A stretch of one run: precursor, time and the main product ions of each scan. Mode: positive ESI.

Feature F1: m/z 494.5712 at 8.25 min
494.566	100
283.170	11
364.132	10
133.083	8
162.902	8
477.388	7
492.445	7
439.319	7
299.075	6
473.393	5

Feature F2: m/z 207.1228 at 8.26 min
207.121	100
148.086	13
166.093	13
165.111	12
92.056	10
149.059	10
124.089	7
168.075	7
150.066	7
83.062	6
125.089	6
192.145	6

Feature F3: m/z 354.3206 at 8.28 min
331.303	100
354.317	90
313.288	23
332.305	19
349.308	18
95.015	18
350.322	15
75.028	15
271.257	13
145.104	12
310.262	12
99.061	10
113.078	9
295.285	9

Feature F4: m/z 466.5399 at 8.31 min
466.536	100
98.987	11
147.123	11
449.264	11
99.081	10
380.262	10
244.879	9
284.182	9
242.278	9
317.161	9
302.145	8
133.088	8
192.039	8
189.165	7

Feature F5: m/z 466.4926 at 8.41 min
466.497	100
265.100	13
242.258	11
284.041	9
299.073	9
214.218	8
159.088	7
126.028	7
342.791	7
342.170	6
302.141	6
347.194	6
268.217	6
173.040	5

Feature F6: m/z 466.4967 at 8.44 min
466.498	100
281.119	10
189.161	10
83.050	8
346.203	8
375.142	8
95.084	8
205.112	8
228.207	7
184.209	7
251.086	7
270.283	7
281.220	7
135.114	6

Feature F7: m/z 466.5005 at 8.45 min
466.505	100
283.184	11
126.020	10
215.181	9
426.405	9
128.067	8
148.119	8
225.116	8
234.080	7
240.157	7
342.268	7
229.205	7
420.042	7
464.525	7

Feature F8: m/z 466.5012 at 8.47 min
466.500	100
227.199	8
293.139	8
284.812	7
393.674	7
464.490	6
270.285	6
341.279	6
130.126	6
185.187	6
332.198	6
126.061	5
342.286	5
149.131	4

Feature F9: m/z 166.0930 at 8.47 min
124.086	100
107.060	8
123.114	5

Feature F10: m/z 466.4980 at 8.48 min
307.280	100
87.049	85
177.132	82
366.338	82
89.059	70
299.173	65
304.159	62
86.097	60
287.006	60
323.272	57
205.120	55
285.180	52
256.257	50
306.077	50

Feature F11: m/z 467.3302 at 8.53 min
467.332	100
208.062	22
163.071	22
440.268	16
81.070	15
196.077	15
302.150	15
107.081	14
464.447	14
210.223	13
91.075	13
215.179	13
242.245	12
214.190	12

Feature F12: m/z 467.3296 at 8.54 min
467.336	100
126.020	16
323.266	14
429.254	13
137.007	12
163.111	11
243.256	11
284.820	11
354.147	11
84.093	11
309.686	10
231.176	9
301.069	9
245.183	9

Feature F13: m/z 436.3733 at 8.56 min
98.985	100
116.996	11
85.101	8
267.171	6
133.089	4

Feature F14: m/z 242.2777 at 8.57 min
85.104	100
159.091	25
199.113	20

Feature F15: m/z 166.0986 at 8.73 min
166.096	100
124.087	35
84.046	9
125.060	5
108.046	4

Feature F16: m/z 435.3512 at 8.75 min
98.984	100
116.994	16
433.304	6
191.907	4

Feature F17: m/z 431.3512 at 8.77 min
431.348	100
167.069	48
98.986	26
429.317	21
164.079	15
193.082	12
411.369	11
414.341	11
165.089	11
216.902	11
429.281	11
80.946	10
206.094	8
249.188	8

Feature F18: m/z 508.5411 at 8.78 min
508.548	100
284.306	15
450.250	12
506.291	11
369.342	10
331.100	9
133.086	9
176.035	9
303.151	9
157.085	8
293.212	8
351.302	8
253.181	8
257.223	8

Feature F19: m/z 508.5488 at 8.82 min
508.546	100
505.320	7
123.114	5
278.068	5
171.184	5
167.063	4
279.159	4
143.109	4
257.267	4
337.289	3
254.979	3
271.239	3
449.411	3
254.267	3

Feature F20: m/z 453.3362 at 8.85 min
453.335	100
187.034	42
205.053	5
117.087	4
237.110	4
172.061	4
451.211	3
451.392	3
450.350	3
340.761	3
195.128	3
265.122	3
188.037	3
195.018	2

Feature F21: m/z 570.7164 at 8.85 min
570.721	100
568.574	25
493.987	23
525.392	19
567.367	17
87.048	15
214.177	15
113.059	14
282.275	14
568.043	14
175.067	14
351.228	14
203.133	12
545.366	12

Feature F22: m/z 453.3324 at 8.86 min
453.332	100
187.037	57
188.036	5
205.046	4
217.102	3

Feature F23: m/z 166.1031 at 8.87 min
124.086	100
125.087	8
84.047	6

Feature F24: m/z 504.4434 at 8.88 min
256.271	100
117.091	84
284.294	82
85.099	63
89.008	63
194.982	57
434.795	55
267.088	53
501.374	53
140.961	51
162.906	47
459.277	47
163.071	45
434.098	45

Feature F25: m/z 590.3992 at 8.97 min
590.400	100
157.126	33
153.052	33
311.313	32
265.256	28
330.199	28
372.141	28
588.830	28
263.163	25
315.935	24
151.046	24
310.064	24
508.671	23
292.210	21

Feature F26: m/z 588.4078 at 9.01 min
586.048	100
558.015	69
291.220	44
302.728	34
586.466	33
125.993	30
302.192	29
175.141	25
151.054	24
475.176	24
123.998	21
129.066	21
251.867	21
243.002	21

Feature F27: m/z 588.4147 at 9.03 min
310.311	100
81.034	71
175.128	64
543.882	54
208.910	49
329.199	49
233.151	47
322.230	47
586.049	47
135.096	46
138.056	46
387.236	46
561.940	46
314.200	44

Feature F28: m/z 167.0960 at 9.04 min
124.088	100
167.100	32
125.077	13
126.072	11
121.076	8
95.083	8
139.126	8
84.043	7
122.069	6
122.096	6
151.010	6
148.084	5

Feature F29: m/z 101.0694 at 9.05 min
101.071	100
84.045	6

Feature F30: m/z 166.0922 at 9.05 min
124.085	100
125.071	13
125.087	10

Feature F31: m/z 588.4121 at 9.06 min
586.054	100
117.092	92
175.130	83
81.033	78
310.324	56
324.234	55
220.105	52
522.663	50
377.057	44
503.327	44
532.240	44
267.170	42
87.043	41
413.695	38

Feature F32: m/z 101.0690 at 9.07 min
101.072	100
100.077	24
100.058	8

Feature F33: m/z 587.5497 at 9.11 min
587.553	100
586.019	14
558.025	12
248.856	10
80.948	10
247.833	10
584.402	10
175.132	10
393.957	9
554.377	7
563.381	7
399.153	7
327.145	7
418.791	7

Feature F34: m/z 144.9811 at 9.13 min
121.966	100
144.980	26
131.962	11
104.045	8
84.042	6
85.039	5

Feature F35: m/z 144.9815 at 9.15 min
121.966	100
144.981	64
104.046	46
131.961	13
122.965	10
104.951	5
131.940	5

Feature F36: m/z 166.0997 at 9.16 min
166.096	100
124.086	56
125.075	5
123.093	4
83.063	3
121.082	3
124.060	3

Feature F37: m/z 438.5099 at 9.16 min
438.506	100
98.987	52
137.126	5
186.217	5
100.988	4
212.236	4
203.130	4
423.417	4
133.075	4
422.275	4
122.105	3
212.197	3
214.253	3
215.067	3

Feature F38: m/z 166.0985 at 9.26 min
166.097	100
124.087	87
125.092	7
125.073	7
80.952	4
149.079	4

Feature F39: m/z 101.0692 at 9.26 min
101.071	100
100.078	13
101.332	5
101.130	3

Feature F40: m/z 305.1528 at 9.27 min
305.155	100
286.822	9
248.061	8
121.074	7
287.093	6

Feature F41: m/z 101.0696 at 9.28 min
101.071	100
100.076	16
100.042	7
100.022	4

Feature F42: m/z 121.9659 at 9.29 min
121.967	100
89.961	22

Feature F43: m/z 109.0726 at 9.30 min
109.076	100
108.081	17
109.040	7
108.909	7
109.099	5

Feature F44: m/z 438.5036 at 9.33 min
438.505	100
98.985	19
116.995	15
222.123	6
436.389	6
187.220	5
80.061	5
212.052	5
274.115	5
84.082	4
242.281	4
271.203	4
87.044	4
164.921	4

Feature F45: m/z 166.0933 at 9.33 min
166.097	100
124.087	47
148.086	6
83.063	4
125.066	4
123.078	3
149.857	3
90.092	2

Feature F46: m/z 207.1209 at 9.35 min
207.122	100
148.088	56
124.085	31
166.100	19
150.068	14
83.060	14
165.109	11
177.115	9
144.082	8

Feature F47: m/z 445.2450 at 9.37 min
443.331	100
443.295	77
400.248	20
245.169	10
87.044	9
310.826	8
385.226	8
422.977	8
184.888	8
275.961	8
297.046	7
190.900	7
208.121	7
153.088	6

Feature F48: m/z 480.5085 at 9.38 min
281.300	100
478.437	81
311.121	77
437.061	74
465.384	74
463.086	63
270.259	60
374.154	56
168.040	53
282.279	53
477.377	53
478.527	53
347.809	51
256.267	49

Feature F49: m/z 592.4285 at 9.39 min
592.429	100
576.573	18
589.381	18
327.338	13
590.387	13
264.265	12
310.308	11
282.277	10
192.004	9
312.311	9
311.311	8
577.561	8
344.770	8
422.783	8

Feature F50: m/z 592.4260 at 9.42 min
592.425	100
264.272	79
310.307	32
576.572	29
309.324	28
589.553	25
589.382	17
292.303	17
111.122	14
576.448	14
588.551	12
265.259	12
236.233	11
311.293	11

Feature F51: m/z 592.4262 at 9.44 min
592.428	100
576.564	51
264.265	24
265.275	18
589.560	17
589.345	16
327.333	16
577.571	15
310.307	13
589.437	12
589.715	11
236.237	10
259.081	10
265.225	10

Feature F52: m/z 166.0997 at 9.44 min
166.096	100
124.086	59
125.079	13
83.061	9
148.085	5
107.063	4
109.006	4
84.043	3
85.036	3
149.090	3
139.067	3
137.104	2

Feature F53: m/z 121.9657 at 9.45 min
121.965	100
82.065	13

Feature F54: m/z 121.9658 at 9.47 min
121.966	100
100.054	7
83.061	5

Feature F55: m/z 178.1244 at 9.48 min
178.122	100
119.051	29
150.099	9
136.098	6
123.080	6
135.031	6

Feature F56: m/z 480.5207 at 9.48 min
480.517	100
228.228	9
257.269	6
283.176	5
121.016	5
256.268	5
424.054	5
85.101	4
267.180	4
465.341	4
165.087	4
192.999	4
243.205	4
263.114	4

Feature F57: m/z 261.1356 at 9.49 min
90.977	100
203.127	43
215.091	28
217.101	26
121.061	20
259.111	18

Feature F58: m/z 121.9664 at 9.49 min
121.966	100
82.064	18
95.063	7

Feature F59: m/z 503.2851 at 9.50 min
503.282	100
501.350	27
501.384	16
457.290	13
199.960	9
490.117	8
501.263	8
334.932	7
427.337	7
140.071	7
134.998	7
496.295	6
242.286	6
341.184	6

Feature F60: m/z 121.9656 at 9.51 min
121.966	100
122.096	10

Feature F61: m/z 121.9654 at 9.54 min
121.967	100
95.063	16

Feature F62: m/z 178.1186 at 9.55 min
91.053	100
119.046	70
126.075	58
159.074	47
136.088	44

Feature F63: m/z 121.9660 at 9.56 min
121.966	100
80.051	4
80.941	4
110.945	4

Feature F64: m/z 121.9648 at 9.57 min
121.966	100
83.060	5

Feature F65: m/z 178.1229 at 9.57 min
178.121	100
119.048	11
107.060	6
160.117	6
135.091	6
137.094	4
160.085	4

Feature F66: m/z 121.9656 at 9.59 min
121.967	100
103.954	6

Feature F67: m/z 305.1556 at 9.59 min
305.158	100
303.145	13
212.236	10
184.895	9
91.056	8
261.147	8
110.101	7
278.808	7
104.009	7
289.139	7
80.051	6
213.237	6
278.100	5
280.143	5

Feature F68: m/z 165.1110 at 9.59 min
165.111	100
124.085	76
83.061	17
148.080	12
121.030	11
126.064	10
95.065	9
149.098	8
123.078	7
123.830	6
147.094	5

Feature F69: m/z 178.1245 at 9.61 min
178.124	100
119.047	17
150.073	11
136.085	10
161.105	8
152.113	7
137.028	7
163.136	6
121.078	6
137.113	5
145.070	5

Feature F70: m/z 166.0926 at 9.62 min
124.086	100
125.079	7
84.047	4

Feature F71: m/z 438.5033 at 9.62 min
438.504	100
98.985	13
87.045	9
173.024	7
421.353	6
134.097	6
380.169	5
226.946	5
228.207	5
85.100	4
121.104	4
300.260	4
268.168	4
203.142	4

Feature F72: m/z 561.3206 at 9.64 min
559.379	100
561.329	66
559.511	21
282.275	12
515.315	9
558.079	8
168.037	7
517.337	7
558.541	7
168.015	6
439.230	6
395.006	5
415.013	5
101.071	5

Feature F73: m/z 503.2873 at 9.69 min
503.281	100
501.358	28
399.241	12
268.303	11
353.237	11
457.286	11
168.036	10
500.272	10
185.022	9
459.824	9
500.523	9
287.008	8
153.128	8
301.214	8

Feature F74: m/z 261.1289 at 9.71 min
261.131	100
124.084	9
202.135	9
173.102	8
189.090	7
204.106	7

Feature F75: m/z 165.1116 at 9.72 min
124.088	100
165.113	84
123.091	34
125.076	20
148.088	11
149.079	8

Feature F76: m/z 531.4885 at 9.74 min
531.490	100
529.387	10
432.053	7
393.150	6
315.008	6
420.787	6
528.997	5
329.119	5
226.960	4
232.013	4
149.133	4
281.085	4
528.396	4
361.146	3

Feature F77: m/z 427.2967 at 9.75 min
258.124	100
90.978	86
190.899	73
368.163	70
183.038	61
342.988	61
378.957	55
165.098	52
260.930	50
357.147	50
386.979	50
425.284	50
118.085	45
158.961	45

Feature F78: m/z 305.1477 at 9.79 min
168.037	100
212.236	85
283.863	52
91.056	50
286.152	50
235.105	48
189.999	38
250.869	35
303.149	35
250.222	33

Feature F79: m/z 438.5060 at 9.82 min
438.501	100
83.868	7
121.106	7
421.363	6
379.211	5
240.154	5
261.173	5
234.874	4
338.392	4
113.006	4
423.342	4
434.501	4
265.967	4
268.167	4

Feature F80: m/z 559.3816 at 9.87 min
559.377	100
515.313	13
158.965	13
457.282	11
557.346	10
557.544	8
401.207	8
452.421	8
226.950	8
258.963	8
243.941	8
394.329	8
434.713	8
511.427	7

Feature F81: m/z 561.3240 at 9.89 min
559.383	100
561.325	91
559.514	25
435.050	7
273.182	6
515.324	6
558.388	6
90.977	6
342.944	6
323.926	6
559.323	6
522.041	5
250.261	5
120.960	5

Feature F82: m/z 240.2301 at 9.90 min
240.229	100
111.114	28
199.094	28
86.063	26
224.103	19
133.083	18
198.217	17

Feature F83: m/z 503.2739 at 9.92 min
501.370	100
501.334	98
437.184	69
306.004	56
434.240	52
438.238	52
447.423	52
457.281	50
496.230	50
155.023	48
253.107	44
366.978	43
501.416	43
246.111	41

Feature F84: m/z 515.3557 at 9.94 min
515.356	100
469.316	18
356.147	11
107.964	10
512.498	10
229.114	9
446.041	9
300.855	8
373.232	8
190.900	8
256.262	8
329.136	8
513.410	8
513.342	7

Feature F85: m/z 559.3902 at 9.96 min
559.382	100
556.553	15
557.396	14
226.950	13
557.444	10
495.269	8
191.005	8
516.961	7
557.542	7
287.117	7
204.131	7
336.982	7
120.042	6
158.962	6

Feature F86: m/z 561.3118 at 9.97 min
559.382	100
559.514	41
515.318	16
226.952	11
102.033	9
158.960	9
282.288	9
253.039	8
490.937	7
299.315	7
519.375	7
559.314	7
270.273	6
559.215	6

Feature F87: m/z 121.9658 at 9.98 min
121.966	100
122.093	6
121.863	2
121.937	2
122.072	1

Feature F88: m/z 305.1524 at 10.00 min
305.157	100
80.945	9
82.028	9
190.016	9
140.071	8
134.997	7
193.084	6
266.984	6
196.970	6
139.043	5
91.055	4

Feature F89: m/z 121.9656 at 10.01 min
121.966	100
103.960	3

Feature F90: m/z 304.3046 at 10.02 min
91.056	100
212.234	51
190.020	49
173.050	36
213.240	31
180.111	30
87.975	28
235.014	28
215.005	26
155.965	25
302.298	25
158.961	23
170.029	22
258.008	22

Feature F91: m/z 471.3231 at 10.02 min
471.323	100
468.414	20
469.461	14
468.351	10
468.819	10
105.003	10
171.038	10
162.023	10
468.983	9
326.937	8
174.954	8
226.943	8
206.968	7
404.965	7

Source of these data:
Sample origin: Homo sapiens
Instrument: maXis impact HD
Study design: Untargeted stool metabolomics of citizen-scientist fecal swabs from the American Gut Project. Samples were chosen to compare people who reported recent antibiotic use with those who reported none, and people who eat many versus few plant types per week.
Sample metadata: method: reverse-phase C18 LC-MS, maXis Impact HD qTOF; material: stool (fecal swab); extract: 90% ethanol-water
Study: American Gut Phase 1 - Metabolomics
Repository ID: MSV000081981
